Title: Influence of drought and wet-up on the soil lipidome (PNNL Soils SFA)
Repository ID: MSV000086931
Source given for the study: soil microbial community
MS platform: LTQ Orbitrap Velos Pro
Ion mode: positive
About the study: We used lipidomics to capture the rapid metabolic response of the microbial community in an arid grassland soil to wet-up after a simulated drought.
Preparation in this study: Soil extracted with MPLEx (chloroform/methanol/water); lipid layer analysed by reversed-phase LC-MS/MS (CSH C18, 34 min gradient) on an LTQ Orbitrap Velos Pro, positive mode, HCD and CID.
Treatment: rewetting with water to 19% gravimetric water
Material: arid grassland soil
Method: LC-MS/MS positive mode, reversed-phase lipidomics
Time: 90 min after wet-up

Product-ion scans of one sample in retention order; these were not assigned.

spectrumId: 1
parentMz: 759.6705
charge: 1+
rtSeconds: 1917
mass_to_charge: [665.597, 591.566, 474.290, 409.331, 401.351, 384.326, 367.301, 355.299, 353.285, 343.654, 224.267, 184.073, 118.136, 97.933]
rel_int: [226, 35, 46, 34, 718, 999, 33, 57, 31, 31, 37, 48, 35, 33]

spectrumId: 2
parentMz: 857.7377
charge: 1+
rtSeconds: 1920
mass_to_charge: [839.856, 591.439, 443.387, 441.372, 219.138, 217.122, 205.122, 191.106, 189.091, 179.106, 177.091, 175.075, 165.091, 151.075]
rel_int: [54, 118, 166, 556, 65, 43, 79, 61, 80, 440, 137, 250, 999, 128]

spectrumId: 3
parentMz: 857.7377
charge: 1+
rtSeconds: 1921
mass_to_charge: [839.920, 593.478, 591.483, 443.411, 441.407, 429.450, 415.363]
rel_int: [140, 109, 757, 176, 999, 33, 34]

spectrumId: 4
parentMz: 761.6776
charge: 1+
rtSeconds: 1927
mass_to_charge: [743.594, 704.333, 703.670, 702.829, 701.984, 685.664, 684.690, 667.660, 666.784]
rel_int: [98, 44, 999, 322, 31, 456, 96, 315, 77]

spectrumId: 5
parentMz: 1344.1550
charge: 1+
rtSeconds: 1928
mass_to_charge: [907.195, 901.728, 885.720, 883.717, 881.844, 827.151, 673.276, 617.423, 546.008, 473.359, 334.102, 279.325, 219.233, 146.930]
rel_int: [364, 666, 459, 999, 343, 500, 403, 382, 490, 651, 344, 396, 398, 385]

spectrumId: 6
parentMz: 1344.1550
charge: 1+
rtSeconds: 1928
mass_to_charge: [1327.317, 1326.266, 1325.441, 1316.065, 1312.078, 1308.199, 1286.125, 1284.064, 915.951, 901.851, 887.975, 885.765, 883.913, 857.817]
rel_int: [121, 999, 207, 69, 64, 125, 290, 106, 58, 199, 70, 93, 62, 620]

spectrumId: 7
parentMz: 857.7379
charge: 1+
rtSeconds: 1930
mass_to_charge: [839.735, 593.483, 591.448, 443.379, 441.377, 429.417, 415.508]
rel_int: [94, 107, 849, 205, 999, 34, 35]

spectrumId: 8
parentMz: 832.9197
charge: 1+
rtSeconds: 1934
mass_to_charge: [832.920, 815.910, 814.910, 356.388, 352.394, 328.357, 324.362, 310.346, 301.329, 300.325, 296.331, 282.315, 272.294, 268.299]
rel_int: [999, 11, 40, 58, 14, 93, 23, 11, 15, 236, 56, 21, 56, 14]

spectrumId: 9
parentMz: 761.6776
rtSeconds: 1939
mass_to_charge: [743.631, 704.441, 703.660, 702.830, 685.650, 684.760, 667.648, 666.679]
rel_int: [108, 32, 999, 372, 449, 111, 317, 73]

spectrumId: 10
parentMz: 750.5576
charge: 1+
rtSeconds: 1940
mass_to_charge: [733.432, 732.621, 731.791, 714.605, 706.630, 705.662, 692.695, 690.569, 681.431, 663.478, 649.775, 520.617, 483.388, 464.564]
rel_int: [270, 999, 324, 97, 87, 87, 106, 93, 91, 473, 100, 447, 119, 112]

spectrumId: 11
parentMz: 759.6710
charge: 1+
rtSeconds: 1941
mass_to_charge: [759.661, 701.648, 683.684, 665.663]
rel_int: [35, 999, 423, 306]

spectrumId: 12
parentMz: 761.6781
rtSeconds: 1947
mass_to_charge: [743.610, 704.385, 703.635, 702.629, 685.683, 684.694, 667.679, 666.671]
rel_int: [89, 37, 999, 254, 421, 87, 328, 72]

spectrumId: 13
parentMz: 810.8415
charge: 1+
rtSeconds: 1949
mass_to_charge: [811.275, 811.206, 811.135, 810.841, 810.606, 810.541, 810.476, 810.406, 810.334, 810.264, 809.860]
rel_int: [6, 6, 6, 999, 5, 7, 6, 6, 6, 5, 11]

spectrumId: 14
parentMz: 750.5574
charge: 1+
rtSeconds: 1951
mass_to_charge: [733.486, 732.603, 731.751, 722.362, 721.346, 714.607, 692.553, 682.358, 663.510, 649.734, 549.724, 520.647, 493.578, 492.560]
rel_int: [148, 999, 359, 95, 90, 97, 129, 158, 339, 93, 227, 128, 536, 262]

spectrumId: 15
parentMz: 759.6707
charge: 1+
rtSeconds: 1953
mass_to_charge: [701.657, 683.658, 665.649]
rel_int: [999, 428, 321]

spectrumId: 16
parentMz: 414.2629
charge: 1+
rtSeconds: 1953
mass_to_charge: [397.386, 396.277, 395.379, 355.305, 283.341, 216.013, 200.112, 109.131]
rel_int: [512, 999, 375, 32, 36, 270, 32, 33]

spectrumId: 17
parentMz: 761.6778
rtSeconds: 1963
mass_to_charge: [743.617, 703.681, 702.842, 685.684, 684.828, 667.699, 666.819]
rel_int: [102, 999, 302, 409, 110, 296, 86]

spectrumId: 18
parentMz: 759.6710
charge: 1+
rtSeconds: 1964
mass_to_charge: [702.407, 701.651, 683.685, 665.669]
rel_int: [31, 999, 412, 300]

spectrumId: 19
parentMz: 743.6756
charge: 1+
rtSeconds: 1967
mass_to_charge: [725.697, 724.926, 685.613, 675.347, 674.426, 667.662, 666.831]
rel_int: [116, 32, 999, 43, 144, 701, 52]

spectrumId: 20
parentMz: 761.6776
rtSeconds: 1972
mass_to_charge: [761.681, 692.311, 667.604, 535.597, 534.597, 495.345, 403.357, 402.355, 401.353, 386.332, 385.330, 384.324, 185.077, 184.073]
rel_int: [999, 44, 372, 44, 112, 142, 155, 272, 126, 144, 229, 116, 65, 398]

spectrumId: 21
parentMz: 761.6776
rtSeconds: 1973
mass_to_charge: [743.478, 703.680, 702.850, 685.698, 684.770, 667.691, 666.714]
rel_int: [107, 999, 291, 422, 100, 290, 71]

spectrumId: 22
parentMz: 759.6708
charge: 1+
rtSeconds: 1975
mass_to_charge: [701.622, 683.659, 665.637]
rel_int: [999, 449, 289]

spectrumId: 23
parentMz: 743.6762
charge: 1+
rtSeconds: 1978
mass_to_charge: [725.638, 685.615, 675.356, 674.359, 667.624]
rel_int: [89, 999, 47, 138, 679]

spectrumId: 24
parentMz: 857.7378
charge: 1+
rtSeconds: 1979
mass_to_charge: [591.440, 443.388, 441.372, 325.143, 219.138, 217.122, 205.122, 191.106, 189.091, 179.106, 177.091, 175.075, 165.091, 151.075]
rel_int: [152, 170, 522, 55, 63, 53, 77, 79, 109, 436, 169, 252, 999, 164]

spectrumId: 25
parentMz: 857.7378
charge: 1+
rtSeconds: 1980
mass_to_charge: [840.698, 839.793, 593.477, 591.435, 443.398, 441.412, 429.382, 415.398]
rel_int: [32, 112, 113, 885, 189, 999, 32, 35]

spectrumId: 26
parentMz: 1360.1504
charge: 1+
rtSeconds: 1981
mass_to_charge: [1343.013, 1342.062, 1324.133, 1302.383, 1301.751, 1300.395, 931.888, 873.700, 857.786, 856.823, 855.719, 591.539, 589.670, 441.284]
rel_int: [53, 316, 42, 343, 175, 49, 48, 561, 999, 48, 764, 98, 43, 57]

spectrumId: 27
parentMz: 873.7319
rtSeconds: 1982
mass_to_charge: [857.045, 855.731, 855.118, 805.487, 618.812, 607.446, 591.531, 590.879, 589.504, 578.726, 562.692, 457.351, 441.376, 439.354]
rel_int: [999, 583, 60, 156, 70, 345, 339, 85, 102, 66, 84, 63, 190, 98]

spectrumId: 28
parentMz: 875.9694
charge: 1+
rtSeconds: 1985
mass_to_charge: [859.100, 858.076, 857.161, 807.482, 619.829, 618.785, 591.701, 590.713, 563.785, 562.696]
rel_int: [421, 999, 488, 115, 114, 89, 132, 86, 88, 130]

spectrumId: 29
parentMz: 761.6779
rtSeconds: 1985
mass_to_charge: [743.587, 704.405, 703.697, 702.842, 685.709, 684.846, 667.708, 666.762]
rel_int: [91, 39, 999, 305, 428, 100, 298, 70]

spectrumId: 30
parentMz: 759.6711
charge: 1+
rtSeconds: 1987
mass_to_charge: [702.365, 701.607, 683.634, 665.659]
rel_int: [34, 999, 415, 298]

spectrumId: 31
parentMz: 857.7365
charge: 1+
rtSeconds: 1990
mass_to_charge: [591.439, 443.387, 441.372, 219.138, 217.122, 205.122, 203.106, 191.106, 189.091, 179.106, 177.091, 175.075, 165.091, 151.075]
rel_int: [108, 157, 488, 73, 47, 70, 43, 74, 92, 440, 155, 296, 999, 146]

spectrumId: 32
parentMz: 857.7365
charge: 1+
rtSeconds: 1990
mass_to_charge: [839.801, 593.494, 591.440, 443.410, 441.384, 429.436, 417.447]
rel_int: [81, 99, 799, 178, 999, 34, 33]

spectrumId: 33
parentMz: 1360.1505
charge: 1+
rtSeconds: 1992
mass_to_charge: [1342.030, 1242.356, 1165.452, 1054.764, 961.799, 840.652, 769.838, 737.163, 660.072, 443.455, 390.930, 367.352, 272.223, 165.091]
rel_int: [813, 354, 275, 286, 279, 315, 267, 291, 278, 309, 286, 297, 333, 999]

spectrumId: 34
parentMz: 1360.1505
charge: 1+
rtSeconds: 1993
mass_to_charge: [1342.313, 1341.628, 1302.199, 1301.598, 1300.541, 1284.190, 931.832, 873.754, 857.711, 855.738, 814.612, 591.406, 589.540, 441.324]
rel_int: [308, 155, 447, 110, 75, 79, 65, 406, 999, 818, 44, 79, 48, 60]

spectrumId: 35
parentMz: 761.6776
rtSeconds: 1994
mass_to_charge: [761.684, 692.315, 667.603, 666.600, 495.343, 437.024, 403.357, 402.355, 401.353, 386.332, 385.330, 384.326, 187.889, 184.073]
rel_int: [999, 81, 723, 84, 113, 42, 237, 365, 230, 132, 240, 155, 43, 569]

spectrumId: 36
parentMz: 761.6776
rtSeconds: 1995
mass_to_charge: [761.682, 743.647, 703.642, 702.685, 685.686, 684.849, 667.692, 666.870]
rel_int: [285, 81, 999, 203, 368, 107, 280, 79]

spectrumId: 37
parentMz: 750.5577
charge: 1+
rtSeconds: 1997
mass_to_charge: [691.916, 645.510, 607.385, 598.895, 587.553, 551.330, 495.268, 482.367, 210.062, 184.074, 149.134, 138.089, 133.085, 109.101]
rel_int: [284, 300, 696, 300, 297, 999, 435, 433, 727, 552, 323, 287, 319, 391]

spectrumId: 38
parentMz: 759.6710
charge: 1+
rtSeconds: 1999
mass_to_charge: [701.665, 683.658, 665.668]
rel_int: [999, 412, 288]

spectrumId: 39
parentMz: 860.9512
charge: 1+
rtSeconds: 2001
mass_to_charge: [860.950, 843.944, 842.941, 357.391, 356.388, 352.393, 338.378, 328.357, 301.329, 300.325, 296.331, 282.315]
rel_int: [999, 25, 53, 26, 191, 45, 21, 30, 43, 402, 93, 39]

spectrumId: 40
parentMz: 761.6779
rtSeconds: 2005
mass_to_charge: [761.684, 700.019, 692.317, 667.601, 666.608, 495.344, 403.357, 402.355, 401.353, 386.331, 385.329, 384.326, 213.232, 184.073]
rel_int: [999, 37, 67, 524, 68, 142, 209, 410, 178, 191, 285, 107, 38, 474]

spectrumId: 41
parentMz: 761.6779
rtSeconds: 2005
mass_to_charge: [743.568, 703.661, 702.602, 685.680, 684.733, 667.706, 666.792]
rel_int: [73, 999, 232, 396, 95, 274, 73]

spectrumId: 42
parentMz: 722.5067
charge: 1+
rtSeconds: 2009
mass_to_charge: [705.534, 704.800, 703.828, 664.670, 663.698, 661.571, 654.419]
rel_int: [999, 174, 50, 48, 49, 30, 50]

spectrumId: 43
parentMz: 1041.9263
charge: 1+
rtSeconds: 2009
mass_to_charge: [1024.790, 1023.942, 983.890, 965.876, 947.856, 683.669, 665.656]
rel_int: [32, 88, 999, 445, 183, 177, 397]

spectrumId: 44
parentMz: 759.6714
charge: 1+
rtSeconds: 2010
mass_to_charge: [719.454, 681.307, 665.601, 651.902, 555.346, 504.135, 401.352, 384.326, 377.974, 357.016, 355.297, 348.737, 184.073, 102.914]
rel_int: [33, 35, 244, 32, 35, 33, 718, 999, 32, 39, 49, 33, 49, 39]

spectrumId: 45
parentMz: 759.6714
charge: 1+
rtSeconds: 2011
mass_to_charge: [701.664, 683.665, 665.638]
rel_int: [999, 395, 307]

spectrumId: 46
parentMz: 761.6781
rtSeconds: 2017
mass_to_charge: [743.621, 704.429, 703.684, 702.854, 685.708, 684.827, 667.689, 666.777]
rel_int: [98, 31, 999, 289, 429, 116, 320, 63]

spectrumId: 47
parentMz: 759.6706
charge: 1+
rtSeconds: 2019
mass_to_charge: [702.413, 701.663, 683.682, 665.682]
rel_int: [33, 999, 444, 311]

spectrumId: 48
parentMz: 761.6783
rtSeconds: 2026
mass_to_charge: [761.686, 692.316, 667.603, 666.607, 509.241, 403.357, 402.356, 401.353, 386.333, 385.329, 384.327, 326.381, 270.315, 184.073]
rel_int: [999, 98, 647, 54, 60, 257, 514, 210, 189, 366, 193, 52, 238, 580]

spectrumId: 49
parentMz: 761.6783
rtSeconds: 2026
mass_to_charge: [743.553, 704.412, 703.693, 702.728, 685.690, 684.769, 667.680, 666.736]
rel_int: [85, 36, 999, 259, 444, 102, 313, 73]

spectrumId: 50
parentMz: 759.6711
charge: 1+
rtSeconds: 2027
mass_to_charge: [665.595, 627.104, 509.670, 501.137, 485.820, 407.758, 401.352, 384.325, 355.300, 200.793, 184.074, 157.918, 129.938, 99.942]
rel_int: [271, 33, 38, 32, 31, 33, 806, 999, 51, 33, 64, 34, 35, 32]

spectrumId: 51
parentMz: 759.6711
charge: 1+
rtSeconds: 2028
mass_to_charge: [701.630, 683.670, 665.648]
rel_int: [999, 411, 301]

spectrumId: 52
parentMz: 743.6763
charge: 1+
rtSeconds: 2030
mass_to_charge: [674.304, 667.607, 606.244, 605.234, 577.239, 403.367, 401.352, 386.340, 384.325, 383.181, 314.111, 313.104, 237.042, 221.047]
rel_int: [759, 118, 93, 999, 177, 265, 281, 750, 585, 166, 101, 103, 170, 344]

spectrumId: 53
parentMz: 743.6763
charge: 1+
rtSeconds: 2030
mass_to_charge: [726.481, 725.598, 724.833, 685.605, 675.371, 674.311, 667.635]
rel_int: [31, 63, 31, 999, 48, 133, 730]

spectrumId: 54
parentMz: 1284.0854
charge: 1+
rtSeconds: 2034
mass_to_charge: [1284.083, 1266.072, 999.776, 867.720, 855.721, 854.712, 837.713, 815.727, 589.424, 469.367, 453.372, 325.143, 323.127, 165.091]
rel_int: [999, 68, 82, 36, 539, 80, 26, 69, 197, 146, 69, 88, 30, 201]

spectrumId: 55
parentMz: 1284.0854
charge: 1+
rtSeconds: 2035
mass_to_charge: [1266.188, 1017.929, 999.914, 985.937, 867.799, 855.819, 855.014, 837.769, 815.806, 747.748, 589.503, 453.339, 325.127]
rel_int: [513, 33, 183, 51, 107, 999, 113, 30, 170, 33, 108, 54, 58]

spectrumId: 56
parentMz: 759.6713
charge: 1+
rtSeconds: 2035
mass_to_charge: [736.924, 665.595, 616.923, 524.512, 509.312, 401.351, 400.414, 384.325, 355.300, 249.145, 229.056]
rel_int: [33, 201, 31, 31, 31, 762, 37, 999, 67, 32, 36]

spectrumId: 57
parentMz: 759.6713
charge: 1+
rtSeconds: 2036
mass_to_charge: [702.474, 701.638, 683.631, 665.660]
rel_int: [32, 999, 408, 305]

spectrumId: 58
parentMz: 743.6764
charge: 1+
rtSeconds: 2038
mass_to_charge: [725.375, 674.306, 667.609, 606.251, 605.235, 577.244, 403.367, 401.352, 386.341, 384.326, 383.182, 314.112, 237.042, 221.048]
rel_int: [91, 760, 112, 107, 999, 150, 228, 284, 783, 558, 173, 119, 185, 239]

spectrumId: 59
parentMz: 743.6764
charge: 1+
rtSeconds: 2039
mass_to_charge: [726.472, 725.610, 686.448, 685.619, 675.372, 674.381, 667.632]
rel_int: [31, 79, 37, 999, 52, 120, 708]
